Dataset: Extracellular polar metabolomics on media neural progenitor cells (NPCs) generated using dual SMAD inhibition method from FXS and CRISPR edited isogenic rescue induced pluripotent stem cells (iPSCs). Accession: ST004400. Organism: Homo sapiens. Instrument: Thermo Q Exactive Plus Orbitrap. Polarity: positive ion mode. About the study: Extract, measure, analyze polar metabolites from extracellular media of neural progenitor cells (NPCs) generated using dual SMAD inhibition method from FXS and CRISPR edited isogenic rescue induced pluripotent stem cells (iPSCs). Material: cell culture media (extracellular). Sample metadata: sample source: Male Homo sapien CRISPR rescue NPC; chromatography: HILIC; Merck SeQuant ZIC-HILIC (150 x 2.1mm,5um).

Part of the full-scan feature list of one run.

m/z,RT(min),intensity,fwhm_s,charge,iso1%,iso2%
88.073,11.32,1.1e5,65,-,-,-
118.082,11.32,1.0e5,25,-,-,-
208.133,11.32,4.9e4,9,-,-,-
275.091,11.32,4.9e4,14,-,-,-
178.086,11.32,4.4e4,16,-,-,-
326.228,11.32,3.8e4,17,-,-,-
184.097,11.32,3.2e4,9,-,-,-
118.092,11.35,3.8e4,9,-,-,-
116.118,11.35,3.7e4,19,-,-,-
213.094,11.35,3.4e4,13,-,-,-
95.086,11.35,3.4e4,22,-,-,-
91.055,11.37,1.0e5,19,-,-,-
100.051,11.37,4.8e4,36,-,-,-
152.082,11.37,4.0e4,27,-,-,-
156.042,11.40,2.6e5,100,-,-,-
215.157,11.40,4.3e4,51,-,-,-
127.087,11.42,5.8e5,94,-,-,-
172.133,11.42,5.1e4,80,-,-,-
110.073,11.42,3.0e4,14,-,-,-
105.106,11.44,8.5e4,19,-,-,-
96.958,11.44,5.6e4,81,-,-,-
126.103,11.47,4.7e5,16,-,-,-
183.113,11.47,1.7e5,127,-,-,-
259.950,11.47,7.9e4,58,-,-,-
208.165,11.47,4.8e4,54,-,-,-
222.123,11.47,4.8e4,16,-,-,-
292.186,11.47,4.7e4,23,-,-,-
123.060,11.47,4.3e4,12,-,-,-
128.107,11.47,4.2e4,43,-,-,-
172.112,11.47,4.2e4,58,-,-,-
152.107,11.47,4.2e4,16,-,-,-
365.207,11.47,3.9e4,22,-,-,-
70.066,11.49,5.6e5,110,-,-,-
194.129,11.49,2.2e5,91,-,-,-
157.108,11.49,1.9e5,25,-,-,-
192.113,11.49,1.4e5,104,-,-,-
122.006,11.49,1.3e5,81,-,-,-
311.945,11.49,5.6e4,81,-,-,-
208.133,11.49,4.4e4,17,-,-,-
183.028,11.49,4.2e4,14,-,-,-
101.116,11.49,3.6e4,12,-,-,-
139.988,11.49,3.2e4,9,-,-,-
118.082,11.52,8.6e4,38,-,-,-
142.134,11.52,6.1e4,154,-,-,-
200.092,11.52,4.9e4,56,-,-,-
168.138,11.52,4.2e4,27,-,-,-
101.060,11.52,4.1e4,13,-,-,-
115.123,11.54,5.7e5,72,-,-,-
278.995,11.54,7.9e4,78,-,-,-
278.247,11.54,3.9e4,32,-,-,-
179.990,11.54,3.5e4,30,-,-,-
131.086,11.56,3.2e5,248,1,13,-
268.092,11.56,5.1e4,54,-,-,-
304.186,11.56,4.9e4,38,-,-,-
147.055,11.56,4.6e4,17,-,-,-
198.949,11.59,4.8e4,7,-,-,-
74.099,11.59,4.3e4,17,-,-,-
186.076,11.59,3.8e4,16,-,-,-
126.128,11.59,3.3e4,12,-,-,-
150.077,11.61,1.5e5,12,-,-,-
88.079,11.61,9.5e4,9,-,-,-
197.008,11.61,8.8e4,84,-,-,-
148.087,11.61,5.2e4,55,-,-,-
83.086,11.61,4.7e4,66,-,-,-
84.012,11.61,3.7e4,19,-,-,-
105.106,11.64,8.5e4,30,-,-,-
88.078,11.64,8.4e4,19,-,-,-
203.006,11.64,6.5e4,80,-,-,-
186.944,11.64,5.1e4,61,-,-,-
148.060,11.66,4.1e4,9,-,-,-
100.051,11.68,5.3e4,48,-,-,-
148.144,11.68,3.8e4,29,-,-,-
105.099,11.71,8.6e4,20,-,-,-
189.134,11.71,7.3e4,17,-,-,-
74.095,11.71,5.3e4,17,-,-,-
300.977,11.71,5.2e4,69,-,-,-
147.168,11.71,4.0e4,14,-,-,-
185.165,11.71,3.7e4,14,-,-,-
106.106,11.73,5.9e5,29,-,-,-
280.983,11.73,6.3e4,88,-,-,-
417.376,11.73,4.1e4,54,-,-,-
193.122,11.73,3.5e4,16,-,-,-
182.165,11.76,5.8e4,104,-,-,-
90.080,11.76,3.9e4,10,-,-,-
221.017,11.76,3.8e4,13,-,-,-
268.118,11.78,4.9e4,12,-,-,-
239.160,11.78,4.7e4,69,-,-,-
123.060,11.78,4.5e4,19,-,-,-
278.247,11.78,4.0e4,7,-,-,-
178.086,11.80,4.3e4,16,-,-,-
313.175,11.80,4.2e4,52,-,-,-
137.107,11.80,4.0e4,17,-,-,-
100.040,11.80,4.0e4,13,-,-,-
117.066,11.80,4.0e4,25,-,-,-
158.986,11.80,3.0e4,12,-,-,-
178.072,11.83,5.9e4,80,-,-,-
116.118,11.83,4.6e4,41,-,-,-
308.091,11.83,4.4e4,25,-,-,-
212.105,11.83,4.1e4,13,-,-,-
75.094,11.83,3.9e4,40,-,-,-
